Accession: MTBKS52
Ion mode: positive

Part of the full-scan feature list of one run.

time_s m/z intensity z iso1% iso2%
199 186.957 2.4e1 - - -
199 281.114 1.1e1 - - -
200 277.125 2.7e1 - - -
201 419.122 2.7e1 - - -
201 114.974 1.3e1 - - -
201 758.234 1.2e1 - - -
203 581.152 3.3e1 - - -
204 599.164 3.5e1 - - -
204 114.972 1.3e1 - - -
206 599.154 1.9e1 - - -
206 112.957 1.1e1 - - -
207 395.130 2.7e1 - - -
207 171.997 1.1e1 - - -
208 147.045 1.2e1 - - -
209 117.936 1.4e1 - - -
210 473.262 1.3e1 - - -
211 374.227 1.8e1 - - -
212 111.021 2.8e1 - - -
213 158.002 1.8e1 - - -
213 145.931 1.5e1 - - -
214 457.120 2.7e1 - - -
214 703.215 2.2e1 - - -
214 334.037 3.7e1 - - -
214 127.076 1.9e1 - - -
215 279.135 3.1e1 - - -
216 377.174 1.8e1 - - -
216 111.984 1.6e1 - - -
217 608.104 3.9e1 - - -
217 611.109 3.5e1 - - -
217 635.075 3.3e1 - - -
217 597.142 2.4e1 - - -
217 724.050 1.1e1 - - -
218 680.067 2.8e1 - - -
218 691.065 2.4e1 - - -
218 318.033 1.8e1 - - -
218 130.161 1.7e1 - - -
218 746.994 1.5e1 - - -
218 628.118 1.2e1 - - -
219 437.174 2.0e1 - - -
220 158.005 1.3e1 - - -
221 727.197 4.3e1 - - -
221 565.161 1.8e1 - - -
221 467.113 4.1e1 - - -
221 450.116 1.5e1 - - -
222 141.961 3.8e1 - - -
222 154.995 1.3e1 - - -
222 156.968 1.2e1 - - -
222 117.936 1.2e1 - - -
223 147.049 2.8e1 - - -
223 621.225 2.7e1 - - -
223 111.019 2.8e1 - - -
223 221.067 2.0e1 - - -
223 655.177 1.7e1 - - -
224 743.203 5.7e1 - - -
225 420.247 2.0e1 - - -
225 128.952 4.2e1 - - -
226 186.961 2.4e1 - - -
226 667.840 2.3e1 - - -
227 245.189 3.1e1 - - -
227 409.173 1.7e1 - - -
228 1163.310 5.2e1 - - -
228 1217.240 3.7e1 - - -
228 407.169 2.5e1 - - -
228 634.566 1.7e1 - - -
229 581.723 4.1e1 - - -
229 1794.352 3.9e1 - - -
229 924.148 2.2e1 - - -
229 1765.423 2.1e1 - - -
229 724.062 3.1e1 - - -
229 461.107 2.1e1 - - -
229 683.073 2.1e1 - - -
229 925.128 2.1e1 - - -
230 338.547 2.9e1 2 55 -
230 318.036 2.5e1 - - -
230 676.090 1.7e1 - - -
230 637.081 1.4e1 - - -
230 324.107 2.1e1 - - -
231 177.059 2.3e1 - - -
231 186.962 2.7e1 - - -
232 629.134 1.4e1 - - -
232 158.003 1.3e1 - - -
232 302.207 1.3e1 - - -
232 145.926 1.2e1 - - -
233 207.137 2.4e1 - - -
233 318.033 1.5e1 - - -
233 1199.235 3.6e1 - - -
233 600.114 3.1e1 - - -
233 675.081 2.0e1 - - -
234 1167.274 4.3e1 - - -
234 1201.220 1.6e1 - - -
234 139.026 1.2e1 - - -
234 588.132 5.3e1 1 20 -
234 1129.301 3.4e1 - - -
234 592.111 2.7e1 - - -
235 463.177 5.3e1 - - -
236 385.131 5.0e1 - - -
236 524.162 2.9e1 - - -
236 667.086 4.5e1 - - -
237 450.106 4.4e1 - - -
237 649.120 3.4e1 - - -
237 754.069 1.5e1 - - -
237 448.097 1.3e1 - - -
237 631.124 1.1e1 - - -
238 640.770 1.8e1 - - -
238 114.972 1.1e1 - - -
239 422.163 3.3e1 - - -
239 110.020 1.1e1 - - -
240 291.174 3.9e1 - - -
240 111.020 3.3e1 - - -
240 112.017 1.3e1 - - -
240 130.970 5.1e1 1 6 -
240 617.154 1.2e1 - - -
241 141.960 3.4e1 - - -
243 612.159 3.3e1 - - -
243 610.276 2.6e1 - - -
243 155.075 1.2e1 - - -
243 272.116 3.1e1 - - -
243 561.038 2.7e1 - - -
244 584.116 3.2e1 2 44 -
244 331.545 1.5e1 - - -
245 1715.454 5.0e1 - - -
245 445.115 3.9e1 - - -
245 660.093 1.9e1 - - -
245 569.296 5.0e1 - - -
245 666.076 2.9e1 - - -
245 1186.220 2.9e1 - - -
246 603.117 3.6e1 - - -
246 1521.283 3.3e1 - - -
246 787.227 4.6e1 1 33 -
246 958.139 4.4e1 - - -
247 436.014 5.6e1 - - -
247 293.066 3.8e1 - - -
247 304.164 1.6e1 - - -
247 959.129 1.3e1 - - -
247 699.122 5.2e1 - - -
247 481.977 2.4e1 - - -
247 728.047 1.6e1 - - -
248 322.179 5.7e1 - - -
248 471.088 3.5e1 - - -
249 169.052 2.3e1 - - -
249 151.043 4.2e1 - - -
249 375.130 3.2e1 - - -
249 159.103 2.9e1 - - -
249 589.603 1.9e1 - - -
249 903.133 1.1e1 - - -
250 589.281 1.7e1 - - -
250 112.015 1.1e1 - - -
250 619.077 5.6e1 - - -
250 773.187 2.9e1 - - -
250 900.646 2.0e1 - - -
250 667.077 1.1e1 - - -
251 591.610 3.2e1 - - -
251 610.272 3.0e1 - - -
251 564.691 2.8e1 - - -
251 592.614 2.7e1 - - -
251 594.126 1.8e1 - - -
251 1747.405 1.5e1 - - -
251 1129.311 5.0e1 - - -
251 665.079 3.2e1 - - -
251 551.145 2.8e1 - - -
251 330.553 2.0e1 2 48 -
251 565.848 1.7e1 - - -
251 659.091 1.4e1 - - -
252 310.039 1.9e1 - - -
253 563.210 4.7e1 - - -
253 186.957 2.8e1 - - -
253 155.073 2.0e1 - - -
253 323.999 1.1e1 - - -
253 581.149 1.9e1 - - -
254 577.161 3.3e1 - - -
254 100.509 1.1e1 - - -
254 115.968 1.2e1 - - -
255 757.220 2.8e1 - - -
257 168.064 2.0e1 - - -
258 620.124 1.5e1 - - -
258 531.042 1.1e1 - - -
259 650.092 5.1e1 - - -
259 611.162 3.9e1 - - -
259 593.140 1.9e1 - - -
260 577.151 4.8e1 - - -
260 141.960 3.3e1 - - -
261 279.180 2.5e1 - - -
262 535.137 3.2e1 - - -
262 171.991 1.4e1 - - -
263 128.953 5.1e1 - - -
263 114.972 1.3e1 - - -
263 339.078 4.1e1 - - -
264 197.081 3.7e1 - - -
264 756.182 4.5e1 - - -
264 147.047 2.4e1 - - -
265 345.151 5.2e1 - - -
265 755.188 2.9e1 - - -
265 376.085 2.6e1 - - -
266 801.185 5.1e1 - - -
266 843.123 2.5e1 - - -
266 623.135 3.3e1 - - -
266 786.190 3.0e1 - - -
267 219.102 5.7e1 - - -
267 340.054 2.1e1 - - -
267 320.080 2.0e1 - - -
